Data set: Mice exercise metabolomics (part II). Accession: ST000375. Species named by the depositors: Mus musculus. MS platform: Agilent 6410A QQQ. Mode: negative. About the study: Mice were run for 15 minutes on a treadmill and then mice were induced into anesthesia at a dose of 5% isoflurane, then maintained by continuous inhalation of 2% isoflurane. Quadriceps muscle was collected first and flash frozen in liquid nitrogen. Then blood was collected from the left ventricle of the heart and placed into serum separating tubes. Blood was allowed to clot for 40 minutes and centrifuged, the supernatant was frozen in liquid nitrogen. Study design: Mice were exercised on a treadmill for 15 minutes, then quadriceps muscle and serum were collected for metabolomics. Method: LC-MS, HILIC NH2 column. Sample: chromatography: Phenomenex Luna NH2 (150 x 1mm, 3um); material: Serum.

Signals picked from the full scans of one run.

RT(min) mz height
10.23 321.053 1.2e3
10.23 939.198 9.8e2
10.23 417.069 8.8e2
10.25 319.057 2.9e3
10.25 268.088 1.6e3
10.25 324.094 1.3e3
10.25 332.103 1.0e3
10.25 733.052 8.9e2
10.28 675.094 1.9e3
10.28 359.033 1.8e3
10.28 223.015 1.2e3
10.28 111.007 1.1e3
10.30 414.989 3.7e3
10.30 160.841 1.3e3
10.30 256.235 1.2e3
10.30 223.021 1.2e3
10.32 412.991 4.2e3
10.32 356.035 1.4e3
10.32 735.049 1.0e3
10.32 301.095 9.5e2
10.33 146.083 3.8e3
10.33 458.226 3.0e3
10.33 256.078 2.5e3
10.33 472.948 2.2e3
10.33 377.015 1.8e3
10.33 416.988 1.5e3
10.33 316.121 9.8e2
10.35 256.080 2.1e3
10.35 193.053 1.7e3
10.35 276.062 1.4e3
10.35 438.161 1.2e3
10.37 212.024 1.5e3
10.37 470.949 1.5e3
10.37 88.042 1.2e3
10.37 436.971 9.2e2
10.37 193.004 9.1e2
10.38 249.035 2.9e3
10.38 298.991 2.0e3
10.40 359.038 1.5e3
10.40 474.948 1.2e3
10.40 379.015 1.1e3
10.40 530.909 9.4e2
10.42 181.026 2.3e3
10.42 157.124 2.2e3
10.42 136.893 1.2e3
10.42 193.006 9.2e2
10.43 288.988 1.7e3
10.43 258.851 9.2e2
10.45 208.939 1.6e3
10.45 416.994 1.1e3
10.45 405.076 9.3e2
10.45 419.087 9.1e2
10.45 129.093 8.8e2
10.47 193.056 1.9e3
10.47 413.078 1.1e3
10.47 112.053 8.8e2
10.48 383.115 2.6e3
10.48 199.805 1.6e3
10.50 345.090 1.4e3
10.50 241.217 9.3e2
10.50 329.093 8.7e2
10.52 249.038 3.5e3
10.52 216.099 2.7e3
10.52 270.976 2.5e3
10.52 331.108 9.0e2
10.55 280.983 9.9e2
10.57 472.944 1.4e3
10.58 145.060 9.9e2
10.58 330.082 9.4e2
10.60 274.055 2.0e3
10.60 261.058 1.7e3
10.60 181.967 9.0e2
10.62 210.936 9.8e2
10.62 417.070 9.6e2
10.63 94.926 2.4e3
10.63 122.968 1.1e3
10.65 198.967 8.8e2
10.67 176.047 1.5e3
10.68 185.023 2.0e3
10.68 198.893 1.8e3
10.68 152.940 1.7e3
10.68 149.047 1.6e3
10.68 276.054 8.7e2
10.68 271.088 8.6e2
10.70 134.974 1.2e3
10.70 246.898 1.1e3
10.70 250.837 9.9e2
10.72 116.037 9.0e2
10.73 154.946 2.1e3
10.73 325.021 1.1e3
10.75 92.929 3.8e3
10.75 197.808 3.1e3
10.75 181.023 1.9e3
10.75 152.885 1.9e3
10.75 248.046 1.3e3
10.75 132.920 1.3e3
10.75 233.003 1.2e3
10.77 150.887 2.1e3
10.77 286.911 1.4e3
10.77 268.802 1.4e3
